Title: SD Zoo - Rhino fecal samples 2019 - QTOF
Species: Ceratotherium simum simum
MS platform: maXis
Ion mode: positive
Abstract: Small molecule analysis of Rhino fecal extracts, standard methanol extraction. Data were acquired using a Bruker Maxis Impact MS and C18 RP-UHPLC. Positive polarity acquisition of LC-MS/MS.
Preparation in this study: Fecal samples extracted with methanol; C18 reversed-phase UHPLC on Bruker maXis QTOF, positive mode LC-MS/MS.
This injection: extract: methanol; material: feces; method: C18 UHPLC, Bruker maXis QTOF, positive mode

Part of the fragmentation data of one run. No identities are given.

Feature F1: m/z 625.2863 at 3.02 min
TOP (70-100%): 622.028
MID (10-30%): 540.007 623.031
LOW (0-10%): 331.954 393.971 413.977 455.989 475.994 477.990 541.010 558.017

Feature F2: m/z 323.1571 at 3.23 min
TOP (70-100%): 164.070
HIGH (30-70%): 136.075
MID (10-30%): 124.076
LOW (0-10%): 83.086 93.069 96.080 106.064 122.061 123.082 137.076 138.088 165.075 182.081 195.134 204.138 222.150

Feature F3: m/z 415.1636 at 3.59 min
TOP (70-100%): 245.070 263.081
HIGH (30-70%): 227.059
MID (10-30%): 209.049 246.073
LOW (0-10%): 100.076 123.044 153.018 171.032 189.045 190.047 207.055 210.050 225.109 228.065 247.073 264.083 267.129 281.092 412.263 413.251 415.162

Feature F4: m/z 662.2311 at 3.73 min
TOP (70-100%): 295.097
MID (10-30%): 267.101 296.100 313.107
LOW (0-10%): 249.091 253.087 268.105 277.086 285.112 297.103

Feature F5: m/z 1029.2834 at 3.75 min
TOP (70-100%): 387.075 699.173
HIGH (30-70%): 369.069 700.178
MID (10-30%): 388.080
LOW (0-10%): 271.057 313.106 343.086 353.098 369.152 370.070 375.087 391.071 656.197 697.204 697.246 699.093 701.182 702.175 703.174

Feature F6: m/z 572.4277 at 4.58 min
TOP (70-100%): 255.186 572.429
HIGH (30-70%): 536.406
MID (10-30%): 202.194 243.185 256.188 293.210 390.250 494.397 537.410 555.297
LOW (0-10%): 128.106 183.153 239.156 242.175 254.177 316.229 389.252 392.275 428.300 556.318 570.306

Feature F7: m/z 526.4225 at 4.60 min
TOP (70-100%): 526.423
HIGH (30-70%): 331.083
MID (10-30%): 199.181 524.409
LOW (0-10%): 86.096 114.091 140.141 147.043 189.050 216.209 293.210 316.058 332.087 387.079 467.381 509.411 524.363

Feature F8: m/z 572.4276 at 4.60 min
TOP (70-100%): 255.187
HIGH (30-70%): 555.295 572.426
MID (10-30%): 239.156 243.187 256.188 389.250 536.414 556.303
LOW (0-10%): 149.082 227.154 241.169 257.197 293.209 313.114 314.124 341.154 388.242 494.392 495.394 512.406 537.413

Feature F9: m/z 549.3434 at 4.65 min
TOP (70-100%): 300.183
HIGH (30-70%): 299.176
MID (10-30%): 301.187 425.268 549.343
LOW (0-10%): 135.081 175.116 190.123 197.079 257.156 265.106 302.193 307.177 331.086 337.198 424.257 426.265 547.327 547.362

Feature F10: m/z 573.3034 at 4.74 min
TOP (70-100%): 570.448
HIGH (30-70%): 571.450
MID (10-30%): 244.239 255.186 314.244 552.436 553.438
LOW (0-10%): 109.063 140.142 142.122 227.217 243.187 256.190 286.246 313.123 315.244 341.168 465.365 554.448 555.297 571.309 573.301

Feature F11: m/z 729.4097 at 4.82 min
TOP (70-100%): 499.257
HIGH (30-70%): 305.128
MID (10-30%): 287.116 500.264
LOW (0-10%): 123.044 137.059 269.106 289.122 289.154 306.127 307.129 323.141 381.192 383.281 423.235 437.195 501.266 503.253 517.257 727.380 727.435

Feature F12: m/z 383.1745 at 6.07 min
TOP (70-100%): 123.081 381.198
HIGH (30-70%): 81.071 95.086 107.085 121.060 164.074 207.098 223.095 228.123 381.254

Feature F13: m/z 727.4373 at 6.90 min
TOP (70-100%): 727.439
LOW (0-10%): 124.046 133.086 166.089 197.076 235.127 237.112 311.157 365.159 379.215 683.916 725.338 725.534

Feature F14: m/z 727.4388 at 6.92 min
TOP (70-100%): 727.431
LOW (0-10%): 133.085 179.070 197.078 283.114 323.145 341.201 537.254 677.343 683.899 684.442 724.538 725.455

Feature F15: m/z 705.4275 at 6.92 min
TOP (70-100%): 705.421
LOW (0-10%): 73.029 291.234 295.151 341.149 341.212 437.221 451.224 703.429

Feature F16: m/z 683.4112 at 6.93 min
TOP (70-100%): 683.408
LOW (0-10%): 121.067 131.070 133.086 164.078 177.111 237.107 267.116 279.157 339.173 351.155 681.418

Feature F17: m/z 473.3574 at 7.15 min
TOP (70-100%): 109.102 149.134 187.149 197.077 229.193 241.195
HIGH (30-70%): 111.080 119.084 121.101 123.042 123.115 163.146 173.133 175.149 185.132 195.100 209.080 215.182 230.203 255.210 267.120 343.235

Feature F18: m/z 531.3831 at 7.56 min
TOP (70-100%): 531.386
LOW (0-10%): 123.041 164.074 181.084 197.079 237.110 529.345

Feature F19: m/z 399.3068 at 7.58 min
TOP (70-100%): 399.309
MID (10-30%): 123.039 209.077
LOW (0-10%): 95.049 122.071 151.071

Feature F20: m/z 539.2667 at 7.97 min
TOP (70-100%): 539.264
MID (10-30%): 123.041 537.256
LOW (0-10%): 121.062 151.078 179.066 181.088 193.081 209.079 213.088 237.108 267.122 294.140 295.152 311.295 480.257 497.287 536.383 537.293 537.382

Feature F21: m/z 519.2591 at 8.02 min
TOP (70-100%): 519.262
LOW (0-10%): 123.042 137.062 251.050 307.110 363.170 419.234 517.282 517.346

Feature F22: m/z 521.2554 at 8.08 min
TOP (70-100%): 519.263 521.257
LOW (0-10%): 121.065 123.040 135.002 182.087 209.081 223.092 251.127 447.207 449.227 463.258 493.262 519.380

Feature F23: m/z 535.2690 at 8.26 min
TOP (70-100%): 535.271
LOW (0-10%): 109.065 123.080 137.054 139.075 209.079 223.095 235.093 277.141 305.139 329.084 343.175 447.216 461.238 463.289 476.258 497.278 506.236 507.275 508.293 520.237 533.340

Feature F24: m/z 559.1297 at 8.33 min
TOP (70-100%): 559.131
MID (10-30%): 301.213
LOW (0-10%): 123.042 137.057 179.070 181.082 211.090 239.120 295.158 309.172 357.068 501.395 557.246 557.303 557.348 557.384

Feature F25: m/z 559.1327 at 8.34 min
TOP (70-100%): 559.130
MID (10-30%): 237.109
LOW (0-10%): 123.041 181.084 195.097 197.078 223.092 226.042 235.110 251.122 255.114 267.123 281.134 293.161 295.153 297.130 301.061 301.211 363.182

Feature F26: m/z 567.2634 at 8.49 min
TOP (70-100%): 567.263
MID (10-30%): 295.153 505.258 523.272 524.279 565.246
LOW (0-10%): 181.082 195.100 197.071 209.078 237.110 267.115 282.278 310.302 325.164 422.246 495.233 495.269 496.266 506.269 507.267 539.274

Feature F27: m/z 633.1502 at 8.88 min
TOP (70-100%): 633.150
LOW (0-10%): 123.042 137.057 163.117 195.099 197.072 255.131 287.008 311.151 325.164 327.142 327.178 329.155 329.250 355.069 365.202 371.179 385.183 574.421 630.315 631.328 631.475

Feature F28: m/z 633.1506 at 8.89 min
TOP (70-100%): 633.149
LOW (0-10%): 123.043 149.049 153.049 181.083 193.083 197.077 209.076 237.110 285.008 287.012 299.062 307.155 325.158 329.241 351.173 355.066 356.070 357.070 361.028 403.183 631.455

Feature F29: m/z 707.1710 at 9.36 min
TOP (70-100%): 707.168
LOW (0-10%): 123.042 137.059 175.031 179.068 179.107 181.087 195.100 197.080 209.083 211.095 223.094 237.111 279.118 293.164 309.167 311.153 357.069 367.173 393.191 417.190 461.325

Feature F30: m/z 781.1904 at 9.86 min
TOP (70-100%): 781.187
LOW (0-10%): 123.043 137.057 181.083 195.098 197.079 209.078 223.060 223.095 255.121 267.120 269.136 283.122 295.154 299.057 301.061 341.162 355.072 356.071 357.069 361.032 401.179

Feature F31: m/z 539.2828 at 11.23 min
TOP (70-100%): 282.280
MID (10-30%): 123.040 237.111 281.296 283.283 299.307
LOW (0-10%): 181.086 193.083 195.100 209.079 223.093 235.129 251.126 279.121 284.288 293.141 295.150 300.310 351.179 537.267 537.302 539.283

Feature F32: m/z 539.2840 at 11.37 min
TOP (70-100%): 282.280
MID (10-30%): 123.041 195.098 209.077 235.132 237.111 281.297 283.283 295.151 299.307
LOW (0-10%): 177.088 181.084 193.083 221.114 223.095 251.124 293.138 351.178 353.194 537.260 537.310 539.284

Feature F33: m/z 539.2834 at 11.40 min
TOP (70-100%): 282.280
MID (10-30%): 123.041 181.086 195.101 235.131 237.109 281.296 283.286 295.153 299.305 351.176 537.266
LOW (0-10%): 137.059 179.066 193.084 197.077 223.097 253.105 311.148 409.218 537.337 539.280

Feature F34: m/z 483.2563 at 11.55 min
TOP (70-100%): 237.110
HIGH (30-70%): 123.041 179.068 195.101 223.095 295.153 483.260
MID (10-30%): 121.061 137.057 163.076 181.082 193.084 197.081 209.079 221.116 235.130 251.125 267.121 351.177 353.195 481.237 481.278

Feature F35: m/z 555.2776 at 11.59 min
TOP (70-100%): 123.043 181.082 237.111
HIGH (30-70%): 137.057 193.084 195.099 223.094 226.952 235.131 251.126 295.155 309.171 311.149 552.635 553.293
MID (10-30%): 158.966 179.069 209.080 233.114 253.102 253.141 555.272

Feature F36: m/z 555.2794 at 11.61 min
TOP (70-100%): 123.041 181.084 195.101 197.078 209.079 237.110 295.150 553.298
HIGH (30-70%): 137.056 179.070 193.085 223.095 226.953 251.126 253.104 255.121 267.119 311.148 351.175 369.188 552.637 555.287

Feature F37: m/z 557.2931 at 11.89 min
TOP (70-100%): 123.042 181.084 237.111
HIGH (30-70%): 137.057 158.964 179.068 195.101 197.075 235.132 251.125 295.153 311.150 555.307
MID (10-30%): 179.103 209.078 223.095 226.953 239.125 255.118 309.168 369.186 555.281

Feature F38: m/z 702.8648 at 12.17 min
TOP (70-100%): 226.952
MID (10-30%): 158.965 362.927
LOW (0-10%): 90.977 227.955 294.939 430.914
